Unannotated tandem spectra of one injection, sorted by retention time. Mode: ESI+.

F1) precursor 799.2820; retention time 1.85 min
85.029 ... 30
87.056 ... 100
127.039 ... 40
133.061 ... 1000
145.049 ... 74
163.060 ... 127
325.115 ... 34

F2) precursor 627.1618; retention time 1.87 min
220.990 ... 64
239.002 ... 62
257.012 ... 55
275.024 ... 132
281.013 ... 132
299.024 ... 204
312.254 ... 64
313.039 ... 482
317.034 ... 149
325.039 ... 184
331.049 ... 77
336.656 ... 107
336.693 ... 166
336.746 ... 70
365.034 ... 95
383.045 ... 298
397.060 ... 110
401.053 ... 339
415.071 ... 967
433.082 ... 1000

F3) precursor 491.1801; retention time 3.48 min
148.152 ... 44
158.996 ... 126
177.006 ... 65
199.926 ... 36
267.090 ... 135
285.100 ... 58
325.132 ... 1000
343.143 ... 382
385.154 ... 135
426.154 ... 78
445.176 ... 232
463.183 ... 152
491.180 ... 550

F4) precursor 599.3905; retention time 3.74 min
82.911 ... 60
123.117 ... 73
146.838 ... 38
159.065 ... 43
184.170 ... 335
212.212 ... 37
216.123 ... 771
217.764 ... 35
298.201 ... 110
302.194 ... 121
385.270 ... 59
410.292 ... 40
459.270 ... 50
499.302 ... 144
555.084 ... 47
599.390 ... 1000

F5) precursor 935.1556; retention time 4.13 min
69.023 ... 42
96.000 ... 46
103.963 ... 49
147.044 ... 46
313.253 ... 47
335.216 ... 48
367.017 ... 61
375.038 ... 58
385.021 ... 367
397.025 ... 117
403.034 ... 1000
415.033 ... 526
421.045 ... 251
421.102 ... 55
427.033 ... 137
433.045 ... 465
445.043 ... 194
451.031 ... 59
469.047 ... 128
487.051 ... 304
505.065 ... 659
528.080 ... 55
618.626 ... 57
645.423 ... 56
677.067 ... 82
688.633 ... 55
695.071 ... 790
713.081 ... 77
725.082 ... 149
740.943 ... 59
815.115 ... 443
935.146 ... 87

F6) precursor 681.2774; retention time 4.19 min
140.070 ... 48
204.065 ... 74
206.081 ... 46
259.107 ... 30
301.118 ... 493
303.133 ... 66
313.118 ... 61
319.129 ... 1000
329.113 ... 40
337.139 ... 186
345.143 ... 66

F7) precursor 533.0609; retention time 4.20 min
65.060 ... 55
73.991 ... 60
102.859 ... 59
119.008 ... 60
132.093 ... 71
214.193 ... 65
241.747 ... 65
244.003 ... 70
250.291 ... 73
265.778 ... 75
277.107 ... 59
341.705 ... 76
367.012 ... 128
385.023 ... 317
397.027 ... 72
403.033 ... 1000
415.033 ... 181
421.042 ... 300
427.030 ... 95
433.043 ... 266
445.045 ... 221
467.677 ... 89
487.055 ... 536
505.065 ... 968

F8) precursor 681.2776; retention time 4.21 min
70.932 ... 51
82.904 ... 74
139.829 ... 58
215.241 ... 51
285.124 ... 80
301.118 ... 338
303.135 ... 130
313.120 ... 78
319.129 ... 1000
337.140 ... 224
571.219 ... 70

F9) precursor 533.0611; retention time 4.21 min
93.119 ... 32
110.116 ... 34
133.161 ... 31
361.022 ... 85
367.014 ... 64
385.022 ... 189
389.016 ... 63
397.025 ... 34
403.033 ... 567
407.031 ... 47
415.034 ... 80
421.044 ... 129
427.032 ... 67
433.041 ... 214
445.045 ... 125
457.041 ... 37
472.026 ... 39
487.055 ... 569
505.066 ... 1000
505.140 ... 56
533.059 ... 68

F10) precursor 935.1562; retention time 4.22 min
69.933 ... 55
74.880 ... 79
238.995 ... 87
270.038 ... 74
385.024 ... 236
403.034 ... 1000
415.033 ... 98
421.044 ... 216
427.036 ... 112
433.045 ... 106
445.043 ... 213
457.042 ... 79
475.060 ... 88
505.063 ... 238
585.776 ... 93
665.306 ... 79
695.070 ... 698
713.079 ... 501
725.077 ... 109
815.112 ... 161

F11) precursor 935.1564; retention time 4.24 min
66.931 ... 42
76.895 ... 42
375.920 ... 59
385.022 ... 169
403.034 ... 946
421.042 ... 277
427.037 ... 125
433.043 ... 183
445.043 ... 213
449.107 ... 92
487.048 ... 115
505.062 ... 215
515.132 ... 62
695.069 ... 1000
713.080 ... 561
725.078 ... 206
743.096 ... 96
747.451 ... 126

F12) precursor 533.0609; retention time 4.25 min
361.025 ... 82
367.016 ... 38
385.022 ... 81
389.017 ... 46
397.024 ... 31
403.034 ... 420
415.035 ... 60
421.044 ... 152
427.033 ... 41
433.045 ... 142
445.044 ... 93
451.053 ... 47
487.054 ... 578
505.065 ... 1000
523.079 ... 41
528.079 ... 49

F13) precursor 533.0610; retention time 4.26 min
82.913 ... 40
190.818 ... 39
264.137 ... 36
361.022 ... 51
367.014 ... 44
385.024 ... 98
389.018 ... 42
397.023 ... 43
403.033 ... 501
415.035 ... 60
421.046 ... 107
427.033 ... 57
433.044 ... 126
445.046 ... 78
451.054 ... 67
457.042 ... 36
475.057 ... 57
487.055 ... 521
505.065 ... 1000
523.078 ... 40
528.080 ... 30
533.058 ... 46

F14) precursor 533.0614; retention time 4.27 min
77.929 ... 41
83.051 ... 47
85.029 ... 59
106.858 ... 43
110.865 ... 52
211.884 ... 52
226.248 ... 64
247.025 ... 50
361.022 ... 112
385.025 ... 62
403.033 ... 484
421.044 ... 146
426.044 ... 52
427.035 ... 62
433.044 ... 229
445.044 ... 56
487.053 ... 610
505.066 ... 1000
523.073 ... 58

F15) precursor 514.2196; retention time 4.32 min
140.070 ... 180
152.070 ... 39
174.055 ... 187
192.066 ... 34
206.081 ... 47
285.121 ... 58
297.123 ... 47
299.102 ... 139
313.118 ... 621
323.103 ... 47
331.129 ... 122
341.113 ... 1000
373.138 ... 105
440.180 ... 136
464.181 ... 65
480.326 ... 32
482.192 ... 789
482.258 ... 56
496.208 ... 75

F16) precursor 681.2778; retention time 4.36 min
140.070 ... 33
206.083 ... 34
259.108 ... 36
285.126 ... 38
301.118 ... 473
303.134 ... 45
313.119 ... 36
319.129 ... 1000
337.139 ... 201

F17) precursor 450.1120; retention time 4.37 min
247.130 ... 35
288.059 ... 48
299.055 ... 99
300.058 ... 316
312.058 ... 39
329.065 ... 174
330.069 ... 638
340.089 ... 61
353.066 ... 33
354.069 ... 315
360.079 ... 67
366.069 ... 39
368.084 ... 75
378.068 ... 48
384.079 ... 262
396.079 ... 211
409.183 ... 1000
414.090 ... 495
427.194 ... 67
432.101 ... 520
450.111 ... 641

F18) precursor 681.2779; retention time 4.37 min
140.069 ... 46
204.067 ... 33
206.082 ... 38
259.106 ... 36
285.122 ... 76
301.118 ... 438
303.134 ... 88
319.129 ... 1000
329.113 ... 37
337.139 ... 208
345.146 ... 39
571.217 ... 32

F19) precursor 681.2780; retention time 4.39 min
242.210 ... 61
267.849 ... 69
285.124 ... 214
301.118 ... 379
303.134 ... 373
319.128 ... 1000
329.115 ... 145
331.693 ... 74
337.138 ... 238
458.158 ... 86
490.519 ... 79
495.550 ... 75
631.582 ... 83

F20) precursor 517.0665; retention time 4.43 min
82.914 ... 48
240.072 ... 39
345.026 ... 95
369.028 ... 105
373.022 ... 51
375.432 ... 35
387.039 ... 414
391.030 ... 31
396.672 ... 30
397.088 ... 36
399.040 ... 56
405.049 ... 150
411.038 ... 40
417.049 ... 115
421.088 ... 34
429.049 ... 58
435.057 ... 33
471.060 ... 643
489.071 ... 1000
489.141 ... 58
491.767 ... 37
507.087 ... 42
512.084 ... 47

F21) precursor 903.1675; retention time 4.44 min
103.912 ... 35
105.038 ... 43
166.031 ... 44
190.067 ... 42
219.842 ... 42
323.826 ... 51
351.019 ... 100
363.935 ... 46
369.029 ... 400
387.038 ... 1000
399.040 ... 332
405.051 ... 209
411.040 ... 213
417.051 ... 230
429.049 ... 295
455.095 ... 51
471.056 ... 221
489.069 ... 358
663.082 ... 800
681.094 ... 268
693.094 ... 122
783.123 ... 191
789.959 ... 53
877.027 ... 49

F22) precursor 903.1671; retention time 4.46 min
217.269 ... 35
225.214 ... 34
351.019 ... 83
369.029 ... 474
381.028 ... 75
387.039 ... 1000
399.038 ... 408
405.050 ... 146
410.053 ... 33
411.039 ... 225
417.051 ... 241
429.049 ... 268
435.040 ... 46
453.049 ... 47
455.094 ... 75
471.057 ... 249
489.070 ... 422
512.090 ... 37
649.316 ... 35
663.081 ... 727
681.090 ... 171
693.090 ... 87
783.125 ... 268

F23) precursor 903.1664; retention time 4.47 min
70.006 ... 47
146.067 ... 46
249.095 ... 41
351.018 ... 87
369.027 ... 444
376.436 ... 42
381.031 ... 114
387.038 ... 1000
399.039 ... 463
405.049 ... 173
411.040 ... 140
417.048 ... 313
429.049 ... 211
453.050 ... 56
455.095 ... 120
471.058 ... 247
489.070 ... 449
543.262 ... 44
567.596 ... 45
663.082 ... 726
681.090 ... 133
693.094 ... 108
783.124 ... 328

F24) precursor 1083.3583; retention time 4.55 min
97.029 ... 72
161.096 ... 50
165.091 ... 115
207.102 ... 60
287.055 ... 1000
419.097 ... 496
746.211 ... 37
1071.881 ... 32

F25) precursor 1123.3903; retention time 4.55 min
85.029 ... 61
97.029 ... 46
115.039 ... 42
161.044 ... 111
245.118 ... 30
247.133 ... 115
287.055 ... 1000
343.153 ... 153
379.175 ... 396
397.185 ... 503
449.108 ... 30

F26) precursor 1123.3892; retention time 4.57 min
85.029 ... 57
97.029 ... 45
115.039 ... 34
161.044 ... 114
245.117 ... 32
247.133 ... 97
265.144 ... 32
287.055 ... 1000
343.154 ... 162
379.175 ... 404
397.185 ... 514
449.109 ... 41

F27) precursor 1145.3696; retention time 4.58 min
82.902 ... 34
82.906 ... 36
82.948 ... 34
185.084 ... 35
202.949 ... 41
463.140 ... 290
618.158 ... 47
705.218 ... 82
746.148 ... 82
749.190 ... 1000
756.071 ... 41
758.774 ... 41
1145.364 ... 516

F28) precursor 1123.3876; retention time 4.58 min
85.029 ... 50
97.029 ... 49
115.039 ... 33
161.044 ... 131
245.117 ... 48
247.133 ... 109
265.143 ... 38
287.055 ... 1000
343.154 ... 160
379.175 ... 404
397.185 ... 530
449.109 ... 45

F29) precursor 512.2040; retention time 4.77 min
295.108 ... 42
299.102 ... 34
311.102 ... 79
313.117 ... 40
321.087 ... 31
339.097 ... 555
353.113 ... 60
371.124 ... 1000
452.182 ... 41
480.175 ... 145

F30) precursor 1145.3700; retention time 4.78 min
79.973 ... 19
88.001 ... 20
212.260 ... 25
325.066 ... 23
333.014 ... 23
381.293 ... 20
419.168 ... 31
463.143 ... 397
463.202 ... 35
705.213 ... 253
749.190 ... 423
759.636 ... 28
835.483 ... 28
1145.369 ... 1000

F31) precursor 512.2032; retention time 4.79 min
140.068 ... 81
299.103 ... 54
311.103 ... 64
339.097 ... 495
353.115 ... 65
371.124 ... 1000
452.183 ... 37
480.179 ... 173

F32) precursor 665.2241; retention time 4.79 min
97.029 ... 40
112.900 ... 55
119.085 ... 43
137.907 ... 38
157.101 ... 51
161.096 ... 68
201.128 ... 81
203.107 ... 107
229.121 ... 45
247.133 ... 539
285.123 ... 42
287.055 ... 1000
303.134 ... 77
329.066 ... 50

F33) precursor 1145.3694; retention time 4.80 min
89.102 ... 43
144.997 ... 65
196.073 ... 50
307.913 ... 59
461.239 ... 60
463.141 ... 283
643.141 ... 64
670.581 ... 77
705.214 ... 241
749.186 ... 279
902.970 ... 58
1145.370 ... 1000

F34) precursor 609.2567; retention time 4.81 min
161.066 ... 33
295.107 ... 208
296.115 ... 121
312.111 ... 59
313.118 ... 363
434.171 ... 79
436.186 ... 926
452.182 ... 1000
454.196 ... 119
555.218 ... 63
573.237 ... 87
583.533 ... 36
591.244 ... 251
609.260 ... 152

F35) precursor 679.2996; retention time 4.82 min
122.060 ... 32
140.071 ... 318
166.086 ... 38
174.055 ... 101
192.066 ... 30
194.081 ... 391
204.065 ... 319
206.081 ... 255
212.092 ... 1000
285.123 ... 167
303.134 ... 154
313.118 ... 567
331.128 ... 127
345.144 ... 396
385.138 ... 43
417.165 ... 32
482.227 ... 51
526.219 ... 43

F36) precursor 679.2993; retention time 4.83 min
140.071 ... 344
166.087 ... 31
174.055 ... 82
194.081 ... 360
204.066 ... 321
206.081 ... 276
212.092 ... 1000
285.123 ... 175
301.119 ... 37
303.134 ... 117
313.118 ... 499
327.134 ... 34
331.129 ... 138
345.145 ... 363
385.139 ... 51
482.231 ... 62
526.221 ... 36

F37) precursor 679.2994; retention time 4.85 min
68.882 ... 31
140.070 ... 282
161.805 ... 39
166.087 ... 44
174.055 ... 86
194.081 ... 368
204.066 ... 348
206.081 ... 256
212.092 ... 1000
213.848 ... 34
285.123 ... 157
301.118 ... 42
303.133 ... 105
313.118 ... 508
331.129 ... 123
345.144 ... 381
385.134 ... 49
482.227 ... 76
520.174 ... 85
538.182 ... 83
585.232 ... 37

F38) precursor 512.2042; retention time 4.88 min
311.101 ... 78
339.097 ... 298
353.115 ... 35
371.124 ... 1000
480.175 ... 109

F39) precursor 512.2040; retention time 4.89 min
124.076 ... 33
277.065 ... 31
311.101 ... 121
339.097 ... 283
353.113 ... 50
371.123 ... 1000
480.175 ... 161

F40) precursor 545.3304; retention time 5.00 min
93.070 ... 12
107.086 ... 16
109.101 ... 11
115.039 ... 24
133.049 ... 15
305.018 ... 69
323.028 ... 76
365.038 ... 12
484.212 ... 55
493.218 ... 100
502.224 ... 340
504.727 ... 35
509.294 ... 97
513.733 ... 37
545.330 ... 1000

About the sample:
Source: Medicago lupulina
Instrument: Orbitrap Fusion
Setting: botanical garden, adult live plants
Dataset: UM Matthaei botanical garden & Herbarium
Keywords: Plant peptides
